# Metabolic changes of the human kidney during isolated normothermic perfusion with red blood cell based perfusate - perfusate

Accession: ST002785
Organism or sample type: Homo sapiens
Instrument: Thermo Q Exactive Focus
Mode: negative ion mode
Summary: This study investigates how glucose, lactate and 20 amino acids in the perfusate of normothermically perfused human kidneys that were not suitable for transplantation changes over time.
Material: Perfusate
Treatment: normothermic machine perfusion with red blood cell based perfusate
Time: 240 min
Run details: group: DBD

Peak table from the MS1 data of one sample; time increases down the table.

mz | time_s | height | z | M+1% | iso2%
111.000 | 1133 | 5.7e4 | - | - | -
356.907 | 1133 | 4.1e4 | - | - | -
236.920 | 1133 | 7.7e4 | - | - | -
331.910 | 1133 | 7.4e4 | - | - | -
288.082 | 1133 | 6.9e4 | - | - | -
348.921 | 1133 | 2.9e4 | - | - | -
313.900 | 1134 | 4.2e4 | - | - | -
306.926 | 1134 | 3.9e4 | - | - | -
344.997 | 1134 | 3.8e4 | - | - | -
288.949 | 1134 | 3.2e4 | - | - | -
298.894 | 1135 | 4.1e4 | - | - | -
122.024 | 1135 | 3.0e4 | - | - | -
158.952 | 1135 | 4.3e4 | - | - | -
96.960 | 1136 | 8.2e4 | - | - | -
92.034 | 1136 | 2.0e5 | - | - | -
294.993 | 1136 | 8.6e4 | - | - | -
235.922 | 1137 | 1.1e5 | - | - | -
76.970 | 1137 | 9.0e4 | - | - | -
350.860 | 1137 | 4.1e4 | - | - | -
158.951 | 1138 | 4.9e4 | - | - | -
79.956 | 1138 | 3.0e4 | - | - | -
125.900 | 1139 | 3.4e4 | - | - | -
174.898 | 1140 | 4.2e4 | - | - | -
163.024 | 1141 | 3.3e4 | - | - | -
79.956 | 1142 | 3.4e4 | - | - | -
190.035 | 1142 | 3.6e4 | - | - | -
119.070 | 1143 | 5.0e4 | - | - | -
174.894 | 1144 | 4.6e4 | - | - | -
188.059 | 1144 | 4.5e4 | - | - | -
125.900 | 1144 | 3.5e4 | - | - | -
202.035 | 1144 | 3.7e4 | - | - | -
265.147 | 1144 | 7.8e4 | - | - | -
76.970 | 1145 | 1.1e5 | - | - | -
135.045 | 1145 | 4.2e4 | - | - | -
96.976 | 1145 | 2.9e4 | - | - | -
119.070 | 1145 | 4.5e4 | - | - | -
175.020 | 1145 | 3.9e4 | - | - | -
119.001 | 1145 | 4.9e4 | - | - | -
357.103 | 1145 | 4.0e4 | - | - | -
130.060 | 1145 | 2.8e4 | - | - | -
288.082 | 1146 | 8.6e4 | - | - | -
79.956 | 1146 | 3.4e4 | - | - | -
290.078 | 1147 | 3.3e4 | - | - | -
122.025 | 1148 | 3.3e4 | - | - | -
196.910 | 1148 | 1.4e5 | - | - | -
388.893 | 1148 | 5.3e4 | - | - | -
213.963 | 1148 | 4.6e4 | - | - | -
125.900 | 1148 | 4.2e4 | - | - | -
110.975 | 1149 | 2.9e4 | - | - | -
76.970 | 1149 | 1.0e5 | - | - | -
139.007 | 1149 | 4.0e4 | - | - | -
236.929 | 1150 | 7.0e4 | - | - | -
254.938 | 1150 | 4.1e4 | - | - | -
76.970 | 1150 | 9.8e4 | - | - | -
119.071 | 1150 | 4.1e4 | - | - | -
175.020 | 1150 | 3.1e4 | - | - | -
197.903 | 1151 | 5.8e4 | - | - | -
119.000 | 1152 | 4.8e4 | - | - | -
79.956 | 1153 | 3.4e4 | - | - | -
76.970 | 1154 | 1.0e5 | - | - | -
156.012 | 1154 | 6.2e4 | - | - | -
119.069 | 1155 | 5.0e4 | - | - | -
78.959 | 1156 | 4.2e4 | - | - | -
119.000 | 1157 | 4.9e4 | - | - | -
125.900 | 1157 | 5.0e4 | - | - | -
286.916 | 1157 | 4.4e4 | - | - | -
197.910 | 1158 | 2.9e4 | - | - | -
270.062 | 1159 | 4.0e4 | - | - | -
78.958 | 1159 | 3.4e4 | - | - | -
119.070 | 1159 | 4.6e4 | - | - | -
79.956 | 1159 | 3.1e4 | - | - | -
292.086 | 1159 | 9.9e4 | - | - | -
270.888 | 1159 | 5.4e4 | - | - | -
285.919 | 1160 | 9.2e4 | - | - | -
159.077 | 1160 | 3.0e4 | - | - | -
125.900 | 1161 | 4.0e4 | - | - | -
282.925 | 1162 | 2.8e4 | - | - | -
158.952 | 1162 | 7.3e4 | - | - | -
79.956 | 1163 | 3.2e4 | - | - | -
112.955 | 1164 | 4.5e4 | - | - | -
76.970 | 1164 | 1.1e5 | - | - | -
119.070 | 1164 | 4.3e4 | - | - | -
289.104 | 1164 | 2.6e5 | - | - | -
78.959 | 1166 | 3.0e4 | - | - | -
174.899 | 1166 | 5.4e4 | - | - | -
125.900 | 1167 | 4.1e4 | - | - | -
176.895 | 1167 | 3.8e4 | - | - | -
119.001 | 1168 | 4.4e4 | - | - | -
76.970 | 1170 | 1.1e5 | - | - | -
92.034 | 1173 | 1.5e5 | - | - | -
105.019 | 1174 | 8.2e4 | - | - | -
177.903 | 1174 | 2.9e4 | - | - | -
96.977 | 1174 | 1.4e5 | - | - | -
272.063 | 1174 | 1.1e5 | - | - | -
273.883 | 1175 | 1.9e5 | - | - | -
119.070 | 1175 | 4.5e4 | - | - | -
368.081 | 1175 | 1.2e5 | - | - | -
436.059 | 1175 | 1.1e5 | - | - | -
79.956 | 1175 | 3.2e4 | - | - | -
76.970 | 1176 | 1.2e5 | - | - | -
147.049 | 1177 | 2.9e4 | - | - | -
132.030 | 1178 | 3.1e4 | - | - | -
615.174 | 1179 | 7.7e4 | - | - | -
119.069 | 1179 | 4.5e4 | - | - | -
248.989 | 1179 | 3.2e4 | - | - | -
79.956 | 1180 | 3.0e4 | - | - | -
290.107 | 1180 | 3.3e4 | - | - | -
288.082 | 1181 | 1.1e5 | - | - | -
186.077 | 1181 | 9.0e4 | - | - | -
118.999 | 1181 | 4.2e4 | - | - | -
232.979 | 1182 | 1.5e5 | - | - | -
79.956 | 1182 | 2.9e4 | - | - | -
348.934 | 1184 | 3.6e4 | - | - | -
79.956 | 1185 | 3.1e4 | - | - | -
125.900 | 1186 | 4.8e4 | - | - | -
96.977 | 1187 | 1.3e5 | - | - | -
76.970 | 1187 | 1.3e5 | - | - | -
244.961 | 1187 | 8.1e4 | - | - | -
220.971 | 1187 | 6.2e4 | - | - | -
187.072 | 1187 | 2.9e4 | - | - | -
96.977 | 1189 | 1.4e5 | - | - | -
119.070 | 1189 | 3.6e4 | - | - | -
76.970 | 1190 | 1.2e5 | - | - | -
140.986 | 1191 | 6.5e4 | - | - | -
125.900 | 1191 | 5.0e4 | - | - | -
119.001 | 1191 | 3.7e4 | - | - | -
140.986 | 1193 | 6.3e4 | - | - | -
125.900 | 1193 | 5.0e4 | - | - | -
96.985 | 1193 | 4.2e4 | - | - | -
79.956 | 1194 | 2.9e4 | - | - | -
76.970 | 1194 | 1.2e5 | - | - | -
119.000 | 1195 | 4.0e4 | - | - | -
173.957 | 1198 | 1.1e5 | - | - | -
364.055 | 1198 | 9.3e4 | - | - | -
168.050 | 1198 | 1.6e5 | - | - | -
208.934 | 1199 | 2.0e5 | - | - | -
237.950 | 1199 | 1.2e5 | - | - | -
229.119 | 1199 | 6.4e4 | - | - | -
154.947 | 1199 | 1.2e5 | - | - | -
147.946 | 1200 | 4.9e4 | - | - | -
79.956 | 1200 | 3.1e4 | - | - | -
149.944 | 1202 | 2.8e4 | - | - | -
96.977 | 1202 | 1.4e5 | - | - | -
123.902 | 1204 | 1.3e5 | - | - | -
119.000 | 1204 | 4.1e4 | - | - | -
76.970 | 1205 | 1.3e5 | - | - | -
140.986 | 1205 | 5.7e4 | - | - | -
248.989 | 1205 | 4.1e4 | - | - | -
157.976 | 1208 | 5.2e4 | - | - | -
555.153 | 1209 | 2.3e5 | - | - | -
76.970 | 1210 | 1.3e5 | - | - | -
151.026 | 1210 | 1.0e5 | - | - | -
96.977 | 1210 | 1.4e5 | - | - | -
96.977 | 1212 | 1.6e5 | - | - | -
249.986 | 1213 | 3.8e4 | - | - | -
76.970 | 1213 | 1.3e5 | - | - | -
557.150 | 1214 | 4.2e4 | - | - | -
292.115 | 1214 | 4.0e4 | - | - | -
556.155 | 1215 | 7.0e4 | - | - | -
76.970 | 1216 | 1.3e5 | - | - | -
96.977 | 1216 | 1.5e5 | - | - | -
76.970 | 1218 | 1.3e5 | - | - | -
214.022 | 1219 | 3.5e4 | - | - | -
76.970 | 1221 | 1.3e5 | - | - | -
232.924 | 1221 | 3.3e4 | - | - | -
125.900 | 1221 | 4.8e4 | - | - | -
79.956 | 1222 | 3.0e4 | - | - | -
140.986 | 1223 | 5.0e4 | - | - | -
76.970 | 1226 | 1.3e5 | - | - | -
236.953 | 1227 | 8.4e4 | - | - | -
304.078 | 1227 | 4.3e4 | - | - | -
140.986 | 1227 | 4.8e4 | - | - | -
76.970 | 1228 | 1.4e5 | - | - | -
125.900 | 1228 | 5.0e4 | - | - | -
79.956 | 1229 | 2.8e4 | - | - | -
308.060 | 1230 | 1.1e5 | - | - | -
119.000 | 1231 | 3.4e4 | - | - | -
210.931 | 1232 | 8.0e4 | - | - | -
144.975 | 1235 | 7.0e4 | - | - | -
153.992 | 1235 | 4.0e4 | - | - | -
140.986 | 1236 | 4.4e4 | - | - | -
143.915 | 1236 | 1.3e5 | - | - | -
125.900 | 1237 | 5.2e4 | - | - | -
119.000 | 1238 | 3.3e4 | - | - | -
96.977 | 1238 | 1.4e5 | - | - | -
119.069 | 1240 | 3.3e4 | - | - | -
100.985 | 1240 | 1.6e5 | - | - | -
119.070 | 1240 | 3.0e4 | - | - | -
119.001 | 1240 | 2.9e4 | - | - | -
313.930 | 1242 | 5.2e4 | - | - | -
96.977 | 1245 | 1.5e5 | - | - | -
140.986 | 1246 | 4.4e4 | - | - | -
188.965 | 1246 | 3.1e4 | - | - | -
95.980 | 1248 | 2.5e5 | - | - | -
125.900 | 1249 | 4.1e4 | - | - | -
96.977 | 1250 | 1.5e5 | - | - | -
96.977 | 1251 | 1.4e5 | - | - | -
125.900 | 1252 | 3.9e4 | - | - | -
125.900 | 1255 | 4.2e4 | - | - | -
96.977 | 1255 | 1.4e5 | - | - | -
140.986 | 1255 | 4.4e4 | - | - | -
370.060 | 1258 | 1.4e5 | - | - | -
162.893 | 1259 | 5.1e4 | - | - | -
234.872 | 1260 | 3.8e4 | - | - | -
159.894 | 1260 | 3.3e4 | - | - | -
119.000 | 1262 | 2.8e4 | - | - | -
76.970 | 1266 | 1.3e5 | - | - | -
96.977 | 1266 | 1.3e5 | - | - | -
140.986 | 1266 | 4.8e4 | - | - | -
96.977 | 1268 | 1.4e5 | - | - | -
125.900 | 1269 | 4.4e4 | - | - | -
96.977 | 1272 | 1.4e5 | - | - | -
118.933 | 1272 | 3.8e4 | - | - | -
577.135 | 1273 | 3.3e4 | - | - | -
96.977 | 1274 | 1.6e5 | - | - | -
237.871 | 1277 | 4.1e4 | - | - | -
125.900 | 1277 | 4.0e4 | - | - | -
336.898 | 1282 | 3.8e4 | - | - | -
240.870 | 1283 | 5.7e4 | - | - | -
114.934 | 1284 | 1.7e5 | - | - | -
238.870 | 1285 | 4.1e4 | - | - | -
96.977 | 1286 | 1.4e5 | - | - | -
76.970 | 1287 | 1.5e5 | - | - | -
96.977 | 1287 | 1.4e5 | - | - | -
125.900 | 1287 | 4.1e4 | - | - | -
125.900 | 1292 | 3.6e4 | - | - | -
96.977 | 1292 | 1.4e5 | - | - | -
156.895 | 1292 | 3.6e4 | - | - | -
468.029 | 1294 | 4.6e4 | - | - | -
125.900 | 1295 | 3.6e4 | - | - | -
96.977 | 1296 | 1.3e5 | - | - | -
96.977 | 1299 | 1.4e5 | - | - | -
118.927 | 1299 | 1.2e5 | - | - | -
76.970 | 1302 | 1.5e5 | - | - | -
404.014 | 1305 | 1.1e5 | - | - | -
125.900 | 1305 | 3.5e4 | - | - | -
96.977 | 1306 | 1.3e5 | - | - | -
324.051 | 1309 | 5.7e4 | - | - | -
169.834 | 1309 | 5.4e4 | - | - | -
160.892 | 1310 | 3.8e4 | - | - | -
322.055 | 1311 | 1.5e5 | - | - | -
96.977 | 1311 | 1.2e5 | - | - | -
125.900 | 1311 | 3.6e4 | - | - | -
98.967 | 1312 | 7.5e4 | - | - | -
215.138 | 1312 | 3.7e4 | - | - | -
167.836 | 1313 | 5.1e4 | - | - | -
96.977 | 1313 | 1.2e5 | - | - | -
316.890 | 1314 | 7.3e4 | - | - | -
96.977 | 1315 | 1.3e5 | - | - | -
125.900 | 1316 | 3.4e4 | - | - | -
96.977 | 1319 | 1.2e5 | - | - | -
178.963 | 1321 | 2.9e4 | - | - | -
174.956 | 1322 | 3.9e4 | - | - | -
125.900 | 1322 | 3.3e4 | - | - | -
171.831 | 1322 | 3.0e4 | - | - | -
213.186 | 1322 | 3.0e4 | - | - | -
84.009 | 1325 | 1.0e5 | - | - | -
96.977 | 1325 | 1.3e5 | - | - | -
174.956 | 1325 | 3.8e4 | - | - | -
198.954 | 1326 | 5.4e4 | - | - | -
196.853 | 1327 | 4.7e4 | - | - | -
194.856 | 1328 | 5.1e4 | - | - | -
174.956 | 1328 | 3.1e4 | - | - | -
134.973 | 1331 | 7.8e4 | - | - | -
174.955 | 1332 | 3.2e4 | - | - | -
148.096 | 1334 | 8.6e4 | - | - | -
174.956 | 1334 | 2.9e4 | - | - | -
191.107 | 1334 | 2.8e4 | - | - | -
125.900 | 1335 | 3.7e4 | - | - | -
96.977 | 1338 | 1.1e5 | - | - | -
125.900 | 1339 | 3.6e4 | - | - | -
135.093 | 1340 | 9.0e4 | - | - | -
134.080 | 1340 | 3.3e4 | - | - | -
196.912 | 1340 | 2.9e4 | - | - | -
257.239 | 1340 | 3.8e4 | - | - | -
248.080 | 1340 | 3.0e4 | - | - | -
351.069 | 1340 | 3.0e4 | - | - | -
284.267 | 1341 | 2.4e5 | - | - | -
214.071 | 1341 | 2.1e5 | - | - | -
96.977 | 1341 | 1.2e5 | - | - | -
96.986 | 1342 | 7.4e4 | - | - | -
116.010 | 1343 | 4.8e4 | - | - | -
158.956 | 1344 | 7.5e4 | - | - | -
205.159 | 1344 | 1.7e5 | - | - | -
176.983 | 1344 | 8.6e4 | - | - | -
339.199 | 1345 | 4.2e4 | - | - | -
325.184 | 1345 | 6.7e4 | - | - | -
125.900 | 1345 | 3.3e4 | - | - | -
123.056 | 1346 | 1.9e5 | - | - | -
125.900 | 1348 | 3.0e4 | - | - | -
96.977 | 1350 | 1.1e5 | - | - | -
125.900 | 1350 | 3.1e4 | - | - | -
145.077 | 1350 | 9.5e4 | - | - | -
125.900 | 1351 | 3.4e4 | - | - | -
83.033 | 1352 | 1.1e5 | - | - | -
137.892 | 1354 | 4.7e4 | - | - | -
136.863 | 1354 | 3.0e4 | - | - | -
126.905 | 1356 | 3.6e4 | - | - | -
189.139 | 1357 | 9.0e4 | - | - | -
350.076 | 1357 | 3.5e4 | - | - | -
166.914 | 1357 | 3.2e4 | - | - | -
96.977 | 1357 | 1.1e5 | - | - | -
228.205 | 1357 | 3.2e4 | - | - | -
201.122 | 1359 | 6.3e4 | - | - | -
241.217 | 1360 | 1.2e5 | - | - | -
161.108 | 1360 | 8.7e4 | - | - | -
131.061 | 1360 | 4.1e4 | - | - | -
206.942 | 1361 | 2.5e5 | - | - | -
294.831 | 1361 | 9.7e4 | 1 | 30 | -
187.051 | 1361 | 5.4e4 | - | - | -
146.024 | 1361 | 5.3e4 | - | - | -
339.926 | 1361 | 4.9e4 | - | - | -
137.072 | 1361 | 4.5e4 | - | - | -
394.867 | 1361 | 4.0e4 | 1 | 34 | -
196.912 | 1361 | 3.8e4 | - | - | -
297.152 | 1361 | 2.9e4 | - | - | -
221.874 | 1362 | 6.3e4 | - | - | -
118.004 | 1362 | 3.9e4 | - | - | -
258.921 | 1362 | 3.2e4 | - | - | -
81.046 | 1362 | 1.1e5 | - | - | -
134.865 | 1362 | 7.5e4 | - | - | -
150.075 | 1362 | 3.2e4 | - | - | -
214.135 | 1363 | 2.5e5 | - | - | -
281.248 | 1363 | 1.6e5 | - | - | -
293.175 | 1363 | 3.2e4 | - | - | -
151.051 | 1363 | 1.4e5 | - | - | -
141.067 | 1363 | 3.2e4 | - | - | -
125.900 | 1364 | 3.3e4 | - | - | -
87.045 | 1364 | 7.4e4 | - | - | -
371.055 | 1364 | 5.1e4 | - | - | -
187.107 | 1365 | 1.9e5 | - | - | -
210.088 | 1365 | 1.2e5 | - | - | -
276.931 | 1365 | 9.6e4 | - | - | -
135.894 | 1366 | 1.8e5 | - | - | -
125.900 | 1366 | 3.0e4 | - | - | -
96.977 | 1367 | 1.0e5 | - | - | -
119.061 | 1367 | 6.4e4 | - | - | -
132.868 | 1367 | 1.3e5 | - | - | -
132.900 | 1369 | 9.6e4 | - | - | -
111.020 | 1369 | 9.2e4 | - | - | -
269.248 | 1369 | 6.2e4 | - | - | -
85.999 | 1369 | 1.5e5 | - | - | -
129.092 | 1369 | 6.3e4 | - | - | -
214.047 | 1369 | 4.4e4 | 1 | 19 | -
319.152 | 1369 | 3.9e4 | - | - | -
257.939 | 1369 | 3.0e4 | - | - | -
115.076 | 1370 | 7.4e4 | - | - | -
217.853 | 1370 | 2.6e5 | - | - | -
212.907 | 1370 | 5.0e4 | - | - | -
194.093 | 1371 | 4.5e4 | - | - | -
192.077 | 1371 | 3.6e4 | - | - | -
101.061 | 1372 | 9.3e4 | - | - | -
175.124 | 1372 | 5.7e4 | - | - | -
196.912 | 1372 | 4.2e4 | - | - | -
235.120 | 1373 | 4.5e4 | - | - | -
245.894 | 1373 | 1.1e5 | - | - | -
279.233 | 1374 | 3.2e4 | - | - | -
282.252 | 1374 | 3.7e4 | - | - | -
96.977 | 1375 | 1.1e5 | - | - | -
180.078 | 1375 | 4.0e4 | - | - | -
196.912 | 1375 | 3.9e4 | - | - | -
333.131 | 1375 | 3.0e4 | - | - | -
253.217 | 1376 | 1.2e5 | - | - | -
209.129 | 1376 | 3.7e4 | - | - | -
243.899 | 1377 | 2.6e5 | - | - | -
227.201 | 1377 | 1.9e5 | - | - | -
221.104 | 1377 | 1.6e5 | - | - | -
214.859 | 1377 | 1.2e5 | - | - | -
244.897 | 1377 | 1.1e5 | - | - | -
270.088 | 1377 | 8.4e4 | - | - | -
311.168 | 1377 | 7.0e4 | - | - | -
183.097 | 1377 | 6.9e4 | - | - | -
218.852 | 1377 | 6.8e4 | - | - | -
357.937 | 1377 | 6.6e4 | 1 | 25 | -
159.939 | 1377 | 3.9e4 | - | - | -
115.921 | 1377 | 4.1e4 | - | - | -
201.906 | 1377 | 3.8e4 | - | - | -
125.900 | 1377 | 3.4e4 | - | - | -
160.935 | 1378 | 6.1e4 | - | - | -
101.981 | 1378 | 4.5e4 | - | - | -
196.912 | 1378 | 4.3e4 | - | - | -
223.872 | 1378 | 4.2e4 | - | - | -
156.921 | 1378 | 3.1e4 | - | - | -
123.988 | 1379 | 9.8e4 | - | - | -
219.175 | 1379 | 8.4e4 | - | - | -
217.878 | 1379 | 4.4e4 | - | - | -
196.912 | 1379 | 4.8e4 | - | - | -
150.111 | 1379 | 3.0e4 | - | - | -
105.989 | 1380 | 4.9e4 | - | - | -
162.913 | 1380 | 4.8e4 | - | - | -
164.091 | 1380 | 3.9e4 | - | - | -
124.984 | 1380 | 3.4e4 | - | - | -
172.088 | 1380 | 8.9e4 | - | - | -
160.954 | 1380 | 7.4e4 | - | - | -
159.075 | 1380 | 6.2e4 | - | - | -
